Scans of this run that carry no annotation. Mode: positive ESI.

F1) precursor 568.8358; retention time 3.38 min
230.1135:999 231.1160:111 213.0865:73 468.2450:71 226.1189:46 339.2035:44 329.1822:28 129.1022:27 133.0595:27 228.1703:21 469.2457:19 232.1183:17 186.1252:15 227.1203:12

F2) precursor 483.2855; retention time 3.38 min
215.1390:999 183.1496:273 211.1432:230 216.1417:138 308.1978:117 230.1143:79 86.0956:57 316.1871:53 217.1308:50 312.1904:47 169.1313:43 391.2336:42 171.1122:40 126.0555:36 229.1553:36 245.1136:35 167.0815:35 409.2461:33 129.0684:33 294.1783:32 309.2026:31 313.1443:31 116.0703:30 365.2164:30 184.1470:29 440.2506:29 465.2774:28 280.2076:28

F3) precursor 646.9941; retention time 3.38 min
428.2132:999 230.1133:902 331.1615:532 323.1720:447 266.1264:251 212.1400:226 645.3345:210 644.3035:207 644.0046:192 195.1098:172 340.1357:169 429.2116:165 447.2231:154 226.1211:152 244.1301:148 155.0930:137 183.1489:136 314.1728:125 343.1999:124 411.1838:118 217.1337:115 453.2155:110 296.1629:106 234.1009:104 448.2323:104 211.1406:102 644.3603:100 363.1753:95

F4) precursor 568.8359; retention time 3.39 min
230.1137:999 231.1169:114 468.2448:100 213.0872:77 226.1184:51 339.2033:49 133.0611:31 329.1821:29 129.1024:28 469.2477:21 228.1700:21 232.1190:15 243.1362:14 553.3328:13 340.2078:11 197.1299:11 186.1224:11 356.2181:11 567.3121:10 566.3680:10

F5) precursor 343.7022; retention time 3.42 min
214.1303:999 229.1573:378 169.1088:365 197.1024:361 112.0861:299 186.1359:206 155.0816:200 311.1831:162 157.1094:150 154.0960:141 120.0800:108 127.0851:94 215.1308:80 217.1326:77 253.0920:77 310.1977:71 294.1533:67 170.1115:67 116.0675:58 198.1035:54 113.0712:54 158.1064:53 156.0779:51 230.1602:48 187.1382:47 183.1478:46 293.1722:43 140.0822:42

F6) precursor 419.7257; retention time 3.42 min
230.1131:999 337.2231:445 155.0817:375 217.1328:345 183.1498:330 213.0880:302 365.2209:207 252.1358:203 240.1698:201 399.2009:182 245.1284:165 338.2262:93 231.1149:83 211.1427:79 214.0896:71 184.1523:66 133.0583:64 156.0840:57 257.1253:45 366.2291:45 246.1286:44 127.0866:37 116.0718:36 120.0806:35 86.0963:32 121.0834:32 138.1263:31 401.2103:30

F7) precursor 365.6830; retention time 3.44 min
244.1659:999 167.0814:920 217.1333:426 147.1135:212 226.1543:191 245.1303:181 129.1023:141 245.1678:118 130.0861:97 221.1019:95 84.0803:80 120.0785:71 215.0872:69 104.0529:69 227.1403:50 238.1335:49 195.0787:47 218.1378:47 122.0612:46 168.0854:44 116.0690:44 246.1703:41 229.1561:36 289.1272:30 196.1071:29 246.1326:29 148.1204:26 101.1050:26

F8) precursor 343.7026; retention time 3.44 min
214.1314:999 229.1552:540 169.1086:417 197.1025:306 186.1370:253 215.1329:160 112.0874:138 155.0829:132 311.1853:120 217.1343:87 310.1937:86 127.0865:77 157.1064:75 116.0721:70 230.1615:60 120.0825:57 172.1049:54 200.1066:49 293.1690:45 113.0713:44 115.0856:42 294.1564:40 154.0975:39 295.1855:39 180.0780:38 125.0723:37 134.0713:35 192.1109:35

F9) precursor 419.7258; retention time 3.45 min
230.1135:999 183.1493:435 337.2224:402 155.0816:390 252.1349:309 213.0866:292 245.1277:268 217.1327:263 365.2185:182 399.1995:141 133.0605:116 231.1168:108 120.0793:89 127.0874:82 338.2253:80 240.1741:79 184.1523:66 138.1304:62 246.1344:58 156.0855:54 302.1501:51 218.1348:49 371.2072:48 211.1407:44 285.1895:43 185.0884:42 116.0720:39 167.0816:38

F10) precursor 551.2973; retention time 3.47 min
326.2086:999 200.1393:487 215.1397:291 228.1345:194 229.1543:191 327.2116:157 437.7356:120 438.2259:62 201.1204:49 183.1163:46 325.1918:45 169.1396:42 155.1190:42 141.1031:39 129.1016:39 308.1933:38 250.1187:38 230.1127:35 316.1873:32 199.0735:28 147.0759:28 217.0846:28 537.3093:26 216.1409:25 222.1179:25 186.1291:25 159.0694:24 230.1583:24

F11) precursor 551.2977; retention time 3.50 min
326.2057:999 200.1388:471 215.1384:220 229.1558:159 228.1342:159 327.2091:130 247.1097:111 201.1263:102 437.7360:91 183.1114:84 141.1017:76 116.0741:59 211.1405:52 230.1099:51 229.1255:49 249.1068:44 325.1903:41 438.2307:40 216.1400:39 213.1268:39 438.7437:38 244.1327:37 212.0981:34 86.0965:34 183.1465:33 549.2086:33 214.1276:33 548.2491:32

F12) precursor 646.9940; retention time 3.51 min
428.2159:999 331.1591:297 323.1677:273 429.2137:271 120.0805:249 226.1223:215 195.1105:170 230.1162:170 212.1395:167 395.2316:133 616.8370:130 244.1342:112 644.0011:112 229.1573:110 266.1242:93 198.1319:90 430.2165:90 324.1810:83 326.1982:81 215.1360:80 217.0923:79 526.2715:72 411.1969:71 284.1286:70 234.1037:68 341.1704:67 211.1410:63 231.1095:62

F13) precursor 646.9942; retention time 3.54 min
428.2122:999 323.1716:359 644.0089:278 331.1612:230 429.2153:220 120.0813:189 211.1418:168 226.1213:167 216.1014:140 230.1126:136 266.1222:130 212.1416:129 341.1779:126 628.2860:110 173.1303:107 410.2037:99 629.2915:99 430.2142:98 209.0909:92 235.1113:92 110.0732:90 229.1530:85 244.1075:83 217.0858:80 106.0473:79 215.1363:79 234.1057:79 411.1887:78

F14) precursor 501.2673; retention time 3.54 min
215.1386:999 230.1137:939 136.0755:294 272.1607:284 155.0818:253 197.1298:248 292.1307:195 127.0863:183 169.1341:157 213.0883:155 181.0970:141 258.1062:127 216.1389:119 421.1749:107 468.2435:91 226.1193:88 229.1514:74 226.1492:69 133.0620:64 116.0721:64 310.2122:59 339.2030:59 422.1791:54 198.1300:52 338.1328:52 326.1700:50 273.1635:49 156.0859:46

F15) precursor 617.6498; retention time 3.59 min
360.1909:999 245.1287:587 217.1331:514 341.1809:479 244.1290:295 229.1521:210 358.1433:187 505.2130:151 293.1574:132 263.1379:129 361.1943:126 261.0893:124 340.1308:113 230.1142:112 326.2025:103 215.1409:79 116.0693:78 233.0932:71 246.1321:68 376.1774:68 359.1420:63 226.1190:62 235.1438:59 477.2151:59 459.2113:57 266.1272:47 324.1568:46 167.0792:45

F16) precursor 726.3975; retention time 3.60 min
244.1297:999 230.1152:821 398.2263:412 285.1463:376 255.1727:219 285.1894:151 440.2554:128 217.1310:116 245.1285:98 140.0759:97 497.3028:96 213.1548:93 169.1365:92 231.1209:87 341.1863:83 615.3217:83 364.2251:83 229.1569:81 244.1680:81 201.1241:79 155.0845:78 437.2184:75 268.1705:72 227.1031:70 245.1071:67 296.1634:65 197.1259:63 326.2097:63

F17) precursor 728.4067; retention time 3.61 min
728.4059:999 230.1122:471 244.1326:434 215.1389:300 229.1560:268 428.2135:202 440.2475:191 244.1688:182 245.1205:169 226.1165:158 398.2355:158 376.1958:146 285.1412:136 455.2444:132 217.1293:130 341.1795:111 615.3226:99 286.1808:93 199.0678:92 140.0738:91 314.1556:91 358.1737:91 232.1117:90 286.1457:83 129.1058:82 183.1497:81 326.2067:81 528.2604:79

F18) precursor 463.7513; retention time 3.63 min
245.1146:999 455.2664:156 217.1328:140 169.1323:112 197.1294:111 358.2136:93 294.1784:91 342.1839:89 195.1130:77 246.1178:77 181.0982:72 427.2609:68 120.0818:61 126.0571:61 227.1039:58 413.2513:57 306.1403:55 148.0594:49 242.1505:48 209.0926:46 263.1421:45 442.2450:45 199.1075:43 375.2310:43 101.0720:42 428.2650:41 233.1648:39 314.1820:39

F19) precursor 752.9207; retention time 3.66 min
215.1389:999 653.3608:912 751.3649:378 654.3636:310 635.3534:266 453.2441:191 489.2318:188 316.1883:143 638.3491:130 636.3455:127 340.1592:96 545.2989:88 344.1785:85 655.3641:83 230.1133:76 588.2941:72 540.2781:71 522.2752:69 639.3587:62 216.1448:57 689.4268:55 263.1368:50 637.3412:49 317.1862:47 226.1210:43 331.1611:41 625.3691:41 326.2101:39

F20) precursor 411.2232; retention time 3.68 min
169.1331:999 215.1389:721 197.1295:500 367.2329:378 195.0781:317 338.1329:287 272.1595:274 213.0866:235 155.0820:224 241.0818:165 127.0863:162 167.0809:149 254.1484:136 216.1424:125 409.2063:121 84.0425:111 170.1383:107 310.2108:103 198.1297:72 339.1364:70 129.0644:65 320.1220:64 268.1721:62 339.2403:54 385.2415:54 368.2370:53 292.1252:51 195.1129:44

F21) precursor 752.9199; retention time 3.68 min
215.1393:999 653.3614:679 751.3607:285 654.3629:255 453.2459:196 635.3483:187 316.1865:172 636.3399:124 216.1423:116 638.3477:107 540.2805:92 689.4343:87 340.1626:72 655.3601:72 226.1180:69 344.1852:67 489.2360:57 357.1841:55 263.1364:55 230.1175:46 588.3003:43 545.2959:42 625.3682:42 637.3555:41 454.2472:39 607.3185:39 639.3448:38 546.2958:37

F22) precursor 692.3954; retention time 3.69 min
215.1384:999 272.1610:565 229.1552:473 155.0809:382 244.1300:337 478.2644:337 393.2493:279 251.1502:234 421.2465:230 280.1680:224 169.1368:122 385.2466:121 216.1410:119 308.1623:113 689.4282:111 223.1536:104 439.2892:102 185.1641:102 255.1684:88 181.0978:86 209.0894:84 394.2473:79 197.1289:75 638.3158:73 263.0983:72 110.0717:72 211.1443:69 461.2855:69

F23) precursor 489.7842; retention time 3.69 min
229.1539:999 326.2082:679 340.1627:451 226.1174:260 453.2466:247 173.1280:201 341.1595:129 243.1104:111 327.2135:105 425.2528:101 230.1549:83 437.2242:82 357.1859:78 201.1262:74 230.1164:72 454.2481:61 116.0700:56 312.1710:55 213.1328:55 275.0919:51 206.0941:49 167.1168:48 247.1555:48 295.1534:48 185.0357:45 252.1296:44 215.0818:44 174.1298:43

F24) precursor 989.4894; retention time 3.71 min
440.2481:999 229.1530:457 441.2529:380 989.4960:332 212.1045:258 550.2401:159 761.3472:138 530.2936:103 423.2261:102 376.1844:95 522.2518:95 186.1258:80 230.1526:73 326.2091:66 437.1782:64 618.2968:56 523.2457:54 617.3088:48 167.0835:48 244.1185:48 442.2689:48 563.3186:48 197.1320:47 230.1175:47 419.1660:47 874.8799:47 360.2155:45 666.2736:45

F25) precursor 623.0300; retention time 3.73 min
623.0314:999 540.0055:938 477.9894:454 558.0156:292 217.1342:274 245.1294:267 393.9740:212 475.9910:200 415.9722:171 455.9859:134 413.9774:122 331.9546:118 541.0093:107 263.1377:105 360.1918:82 457.9872:78 351.9587:73 229.1564:73 383.2322:61 136.0765:57 235.1450:54 289.9427:50 246.1311:48 290.9266:43 329.9589:42 395.9673:42 478.9856:40 353.9566:40

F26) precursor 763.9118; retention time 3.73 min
215.1384:999 653.3676:375 654.3627:259 244.1329:215 216.1433:143 230.1123:136 229.1561:126 346.1919:124 173.1244:113 453.2521:109 530.3036:109 345.1844:81 755.4170:77 213.1237:77 763.9067:76 201.1253:72 226.1181:72 270.1450:71 639.3330:70 326.2001:69 440.2545:68 389.2368:66 341.1660:64 298.1801:63 344.1781:63 428.2213:61 231.1017:60 217.1237:59

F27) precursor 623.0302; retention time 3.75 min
623.0301:999 540.0047:744 477.9913:314 558.0190:217 475.9941:162 393.9667:141 217.1338:125 245.1284:111 455.9873:105 415.9721:87 229.1558:73 541.0071:72 413.9766:60 383.2323:57 331.9543:52 457.9824:43 478.9907:41 351.9626:40 263.1417:39 289.9432:39

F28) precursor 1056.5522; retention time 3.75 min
1056.5549:999 843.4448:370 844.4454:238 397.2109:155 230.1185:125 709.3885:125 610.3207:120 845.4612:107 229.1536:100 311.1760:85 284.1261:81 710.3962:77 496.2687:71 925.4561:66 530.2885:49 611.3369:46 825.4225:46 611.2930:45 838.4290:45 560.3337:44 497.2337:44 395.1587:43 428.2225:42 616.3141:42 215.1378:41 625.3057:41 940.5302:39 120.0784:38

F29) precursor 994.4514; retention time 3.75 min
376.1873:999 619.2780:572 994.4517:397 618.2890:345 261.1252:327 620.2737:256 591.2764:184 601.2639:170 377.1895:164 489.2744:148 879.4057:143 506.1916:119 878.4160:113 245.1195:104 358.1400:91 880.3993:88 584.2254:76 602.2499:69 621.2783:65 600.2823:64 279.1349:61 429.2173:59 230.1170:58 233.1233:57 379.1938:57 407.2367:56 359.1174:53 478.1952:53

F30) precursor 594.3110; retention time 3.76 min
245.1143:999 215.1401:168 583.3200:152 229.1560:115 455.2692:110 230.1147:108 318.1309:103 244.1327:95 342.1904:90 227.0987:87 317.1380:78 217.1336:72 116.0723:68 242.1508:67 343.1819:64 297.1205:63 213.1220:61 584.3297:61 101.0752:59 140.1099:59 307.1671:59 202.1276:58 356.1390:53 246.1155:49 263.1417:49 427.2640:49 213.0712:46 338.1250:44

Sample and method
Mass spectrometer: maXis
Treatment: Tyrosocholic acid
Time: 6 h
Setting: bioreactor
Dataset: Bile Acid Bioreactor Samples
Tags: Bile Acids
Repository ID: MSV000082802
